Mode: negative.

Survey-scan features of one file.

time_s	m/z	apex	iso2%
56	113.025	2.6e1	-
56	211.900	2.3e1	-
56	873.013	2.1e1	-
57	129.022	3.7e1	-
57	161.045	2.8e1	-
57	458.027	2.7e1	-
57	662.105	2.6e1	-
58	165.906	2.8e1	-
58	128.034	2.6e1	-
58	714.928	1.4e1	-
59	846.840	2.0e1	-
60	748.891	3.5e1	-
60	394.956	1.5e1	-
60	173.007	2.5e1	-
60	441.090	2.2e1	-
60	270.847	1.3e1	-
61	286.808	2.4e1	-
61	716.933	1.4e1	-
61	544.698	7.9e0	-
61	567.050	2.7e1	-
61	406.769	2.5e1	-
61	112.986	1.7e1	-
61	422.744	1.4e1	-
62	535.028	3.3e1	-
62	511.969	1.1e1	-
62	163.063	1.6e1	-
63	493.000	2.5e1	-
63	230.844	1.3e1	-
63	519.693	8.7e0	-
64	245.050	1.6e1	-
64	286.803	2.7e1	-
64	209.892	6.1e0	-
65	343.108	1.2e1	-
65	328.820	1.1e1	-
66	540.053	1.2e1	-
66	179.887	1.1e1	-
66	668.822	5.1e0	-
66	129.015	1.5e1	-
66	145.060	8.3e0	-
66	417.950	6.1e0	-
67	230.852	1.5e1	-
67	116.927	1.8e1	-
67	492.005	1.2e1	-
68	493.019	8.0e0	-
68	124.983	4.1e0	-
69	142.997	3.5e1	-
69	371.940	1.2e1	-
69	146.038	9.1e0	-
69	152.899	2.3e1	-
69	265.889	9.1e0	-
70	620.027	1.4e1	-
70	196.893	7.1e0	-
70	218.886	4.1e0	-
70	259.023	1.0e1	-
70	145.014	1.0e1	-
71	473.152	4.1e0	-
72	417.948	1.9e1	-
72	457.944	1.0e1	-
72	608.865	4.1e0	-
72	232.984	3.0e0	-
73	439.077	1.0e1	-
73	132.868	8.1e0	-
73	194.924	6.1e0	-
73	442.002	1.9e1	-
73	512.895	4.1e0	-
74	254.081	2.4e1	-
74	112.986	2.3e1	-
74	566.046	1.8e1	-
74	397.945	5.1e0	-
74	117.021	5.1e0	-
74	286.806	1.0e1	-
74	619.001	4.1e0	-
74	423.776	3.0e0	-
75	308.078	1.8e1	-
75	179.045	1.6e1	-
75	495.914	1.4e1	-
75	230.840	8.1e0	-
76	103.921	1.3e1	-
76	116.931	1.3e1	-
76	620.011	1.2e1	-
78	145.057	6.1e0	-
78	643.160	3.1e1	-
78	163.059	2.5e1	-
78	557.942	2.3e1	-
78	841.001	6.1e0	-
80	254.076	3.6e1	-
80	210.085	1.9e1	-
80	101.021	6.1e0	-
81	232.974	9.1e0	-
82	167.021	1.9e1	-
82	276.984	7.1e0	-
82	1154.006	2.6e1	-
82	486.017	2.1e1	-
82	905.891	1.4e1	-
82	892.167	1.1e1	-
83	428.954	3.6e1	-
83	651.962	8.5e0	-
83	774.963	1.7e1	-
84	247.841	2.3e1	-
84	546.852	1.6e1	-
84	765.975	1.4e1	-
84	452.948	1.4e1	-
84	763.051	1.3e1	-
84	330.977	1.1e1	-
84	410.938	2.0e1	-
84	145.050	1.0e1	-
84	359.708	7.1e0	-
85	438.990	3.4e1	-
85	743.014	3.2e1	-
85	816.997	2.5e1	-
85	606.876	1.7e1	-
85	363.027	1.2e1	-
85	1155.978	1.1e1	-
85	484.898	9.1e0	-
85	101.026	6.1e0	-
85	1436.096	1.6e1	-
85	226.877	1.5e1	-
85	1693.258	1.4e1	-
85	876.940	1.1e1	-
86	720.033	3.8e1	-
86	195.034	3.0e1	-
86	359.223	1.9e1	-
86	1160.068	1.3e1	-
86	1176.066	1.2e1	-
86	1474.061	6.1e0	-
86	290.986	3.0e1	-
86	867.932	2.6e1	-
86	1100.046	2.2e1	-
86	1384.150	1.6e1	-
86	855.943	1.4e1	-
86	422.020	1.3e1	-
86	1177.003	8.1e0	-
86	893.145	7.1e0	-
87	1691.284	2.7e1	-
87	1062.102	1.8e1	-
87	735.048	1.1e1	-
87	452.955	2.0e1	-
87	459.955	1.2e1	-
87	890.949	9.1e0	-
88	210.087	3.8e1	-
88	721.033	2.6e1	-
88	354.070	2.2e1	-
88	359.773	1.9e1	-
88	278.076	1.5e1	-
88	346.025	1.4e1	-
88	1436.148	1.4e1	-
88	1694.247	7.1e0	-
88	146.046	7.1e0	-
88	179.045	2.4e1	-
88	891.184	1.8e1	-
88	765.046	1.7e1	-
88	1057.132	1.3e1	-
88	661.054	1.2e1	-
88	913.967	1.0e1	-
89	143.043	3.8e1	-
89	288.068	3.3e1	-
89	458.953	2.7e1	-
89	354.062	2.4e1	-
89	687.081	2.4e1	-
89	1421.146	3.4e1	-
89	725.029	8.9e0	-
90	816.991	2.9e1	-
90	743.019	2.2e1	-
90	494.947	1.1e1	-
90	970.186	1.4e1	-
90	566.042	1.2e1	-
91	620.034	6.7e0	-
91	452.946	1.8e1	-
91	1059.094	1.7e1	-
91	210.899	1.1e1	-
91	1048.125	1.0e1	-
92	388.036	1.3e1	-
92	330.988	1.3e1	-
93	191.017	8.3e0	-
93	872.945	8.1e0	-
93	899.098	2.5e1	-
93	588.858	4.1e0	-
94	546.865	1.3e1	-
95	523.007	3.0e1	-
95	495.921	2.1e1	-
95	429.949	1.2e1	-
95	809.938	1.2e1	-
95	209.894	1.0e1	-
95	266.893	1.0e1	-
95	1114.044	3.2e1	-
95	774.991	2.2e1	-
95	251.902	1.0e1	-
96	1153.994	2.3e1	-
96	151.889	5.1e0	-
96	1135.025	2.1e1	-
96	358.865	1.5e1	-
96	458.932	1.3e1	-
96	163.061	1.2e1	-
96	184.861	8.1e0	-
96	101.025	6.2e0	-
97	1152.003	3.8e1	-
97	247.839	2.1e1	-
97	183.016	1.4e1	-
97	867.932	3.8e1	-
97	891.183	2.2e1	-
